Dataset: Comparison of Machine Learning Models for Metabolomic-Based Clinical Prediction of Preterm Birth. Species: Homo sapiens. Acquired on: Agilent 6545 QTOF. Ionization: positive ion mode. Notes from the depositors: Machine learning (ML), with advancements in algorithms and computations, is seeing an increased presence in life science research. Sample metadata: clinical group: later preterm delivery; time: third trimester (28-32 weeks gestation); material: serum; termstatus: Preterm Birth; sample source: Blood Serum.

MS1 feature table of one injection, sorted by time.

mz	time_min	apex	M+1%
230.108	2.92	5.4e2	-
302.147	2.93	1.9e3	17
247.105	2.93	6.8e2	-
218.138	2.93	5.5e2	-
259.075	2.94	5.7e2	-
222.077	2.94	5.2e2	-
243.083	2.95	3.2e3	9
126.091	2.95	9.0e2	-
102.091	2.96	3.5e3	-
164.068	2.96	2.5e3	-
155.068	2.96	1.7e3	-
194.079	2.96	1.1e3	-
80.993	2.96	6.7e2	-
155.117	2.96	6.1e2	-
133.052	2.96	5.9e2	-
209.079	2.96	1.5e3	-
198.074	2.96	9.2e2	-
87.028	2.96	4.9e2	-
116.070	2.97	2.8e3	-
117.039	2.97	1.2e3	-
158.037	2.97	5.5e2	-
174.149	2.97	5.3e2	-
219.054	2.97	2.0e3	-
68.993	2.97	1.4e3	-
279.074	2.97	1.4e3	-
107.542	2.97	9.4e2	-
181.047	2.98	1.3e3	-
264.614	2.98	1.1e3	44
220.118	2.98	1.1e3	-
108.081	2.99	1.1e3	-
273.094	2.99	1.1e3	-
379.710	2.99	6.8e2	-
158.154	2.99	5.7e2	-
242.100	3.00	1.5e3	-
212.128	3.00	7.4e2	-
395.178	3.00	6.2e2	-
309.142	3.01	5.9e2	-
231.084	3.01	2.0e3	-
180.063	3.01	1.4e3	-
337.172	3.01	8.2e2	-
437.311	3.02	1.4e3	-
229.155	3.02	7.2e2	-
196.095	3.02	4.8e2	-
121.521	3.02	5.6e2	-
223.107	3.03	9.2e2	-
291.131	3.03	5.6e2	-
214.144	3.03	5.4e2	-
163.034	3.03	6.7e2	-
249.160	3.03	6.6e2	-
207.024	3.03	5.6e2	-
210.074	3.03	5.2e2	-
226.105	3.04	3.6e3	11
178.070	3.04	7.2e2	-
84.959	3.04	3.0e3	-
146.118	3.04	1.1e3	-
173.079	3.04	9.6e2	-
306.123	3.04	5.3e2	-
289.125	3.05	1.4e3	-
241.104	3.05	4.9e2	-
102.970	3.06	1.5e3	-
218.138	3.06	6.1e2	-
257.149	3.06	6.0e2	-
167.068	3.07	2.1e3	-
238.107	3.07	8.8e2	-
183.073	3.08	1.9e3	-
176.073	3.08	1.5e3	-
212.091	3.08	5.5e2	-
257.099	3.08	2.3e3	-
229.068	3.09	2.2e3	-
239.089	3.09	6.6e2	-
185.078	3.09	3.0e3	-
376.232	3.10	1.2e3	-
144.102	3.10	8.5e2	-
235.105	3.10	5.4e2	-
465.246	3.10	4.9e2	-
142.086	3.10	1.3e3	-
259.115	3.11	9.6e2	-
110.060	3.11	5.9e2	-
123.092	3.12	1.1e3	-
244.190	3.13	6.9e2	-
175.097	3.13	5.2e2	-
263.080	3.13	1.8e3	-
155.065	3.13	1.1e3	-
129.554	3.14	1.2e3	-
109.041	3.14	9.7e2	-
106.516	3.14	5.7e2	-
279.132	3.14	1.2e3	-
171.063	3.15	3.1e3	-
253.152	3.15	9.1e2	-
251.055	3.15	5.6e2	-
124.076	3.15	5.2e2	-
107.542	3.16	1.6e3	-
205.046	3.16	4.8e2	-
183.064	3.17	2.7e3	-
225.073	3.17	7.4e2	-
218.138	3.17	5.0e2	-
224.090	3.17	2.2e3	-
87.028	3.17	9.1e2	-
263.136	3.17	8.4e2	-
237.655	3.17	5.8e2	-
